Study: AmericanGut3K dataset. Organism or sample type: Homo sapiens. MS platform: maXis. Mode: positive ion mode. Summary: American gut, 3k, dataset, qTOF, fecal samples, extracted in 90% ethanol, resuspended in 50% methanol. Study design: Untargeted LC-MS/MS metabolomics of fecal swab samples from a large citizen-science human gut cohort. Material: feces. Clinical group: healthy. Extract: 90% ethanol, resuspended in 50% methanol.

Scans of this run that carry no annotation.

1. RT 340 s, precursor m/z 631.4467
199.168 100
631.447 14
200.172 13
613.416 13
89.059 6
133.085 6
614.420 4
177.111 3
463.248 2

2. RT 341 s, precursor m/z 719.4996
199.168 100
719.498 22
200.171 16
701.467 7
133.085 6
89.057 4
702.472 4
243.193 2
177.110 2
87.043 2
551.304 1
331.252 1

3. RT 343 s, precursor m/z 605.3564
605.350 100
133.085 5
603.406 5
556.353 5
342.191 4
451.207 4
547.355 4
153.053 4
89.061 3
199.164 3
227.199 3
228.204 3
557.271 3
370.206 3
177.110 2
417.276 2
488.279 2
124.079 2
571.695 2
155.147 2
533.129 2
213.161 2

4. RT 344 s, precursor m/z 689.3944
199.167 100
349.182 44
363.196 38
133.086 29
171.135 18
351.181 15
686.425 15
521.250 15
265.814 14
89.065 12
121.098 12
387.242 12
680.391 12
685.419 12
686.519 12
286.053 12
367.191 12
405.291 11
403.229 11
103.039 11
301.848 10
645.905 10

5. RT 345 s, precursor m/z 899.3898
899.396 100
897.410 68
837.386 34
839.367 21
840.373 19
777.370 17
727.457 15
290.149 14
306.233 14
129.065 12
895.430 12
726.322 12
158.094 11
482.272 11
895.369 11
481.225 11
757.472 11
157.104 11
135.074 10
537.280 10
183.084 10
571.079 10

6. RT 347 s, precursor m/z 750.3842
313.215 100
133.100 83
81.071 75
693.360 71
671.364 61
129.070 59
748.416 59
105.070 55
188.101 52
143.085 51
638.403 50
674.324 49
243.132 46
515.273 46
211.149 45
337.246 43
396.856 43
433.275 42
85.103 41
356.301 41
398.333 41
453.260 41

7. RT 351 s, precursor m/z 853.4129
851.854 100
133.084 96
185.123 84
795.445 75
459.314 73
674.323 70
423.894 66
157.107 62
236.149 62
588.358 61
144.073 59
720.379 59
850.446 59
209.059 57
493.250 57
553.274 57
761.494 57
526.097 55
622.030 55
756.433 55
229.185 54
525.643 54

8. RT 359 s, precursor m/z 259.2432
230.247 100
240.231 55
259.243 27
212.237 16
231.249 11
85.100 9
232.248 6
241.231 5
257.162 4
225.152 3
230.162 3
242.244 2
230.792 2
240.779 2
242.879 2
156.163 2

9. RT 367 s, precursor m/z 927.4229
927.422 100
925.445 37
867.410 18
868.418 11
807.371 11
305.227 10
687.327 9
352.248 8
924.084 8
365.246 8
924.594 8
145.099 7
221.129 7
923.433 7
515.378 7
183.113 6
925.579 6
159.115 6
177.111 6
565.314 6
747.359 5
133.084 5

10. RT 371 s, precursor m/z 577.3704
133.085 100
89.058 84
177.111 78
85.100 54
221.138 30
121.064 27
227.201 27
407.202 24
291.234 22
144.078 21
165.090 19
166.091 17
232.129 16
199.125 16
247.205 16
572.028 16
577.369 16
127.148 16
451.227 16
571.693 16
265.165 15
188.103 14

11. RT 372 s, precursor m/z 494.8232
227.199 100
89.058 14
228.201 13
133.085 11
177.110 9
166.090 6
265.164 4
494.826 4
183.175 4
486.809 4
229.206 3
395.222 3
146.092 2
493.279 2
279.186 2
153.067 2
85.101 2
257.175 2
493.321 2
289.162 2
95.087 2
83.084 2

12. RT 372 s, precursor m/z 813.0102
227.200 100
813.014 69
811.036 59
89.059 51
810.537 47
133.085 38
177.111 26
247.205 19
291.231 15
811.489 11
85.100 11
804.997 8
87.042 8
802.522 7
359.275 6
155.098 6
228.203 5
121.062 5
265.168 5
221.139 5
175.092 5
243.155 5
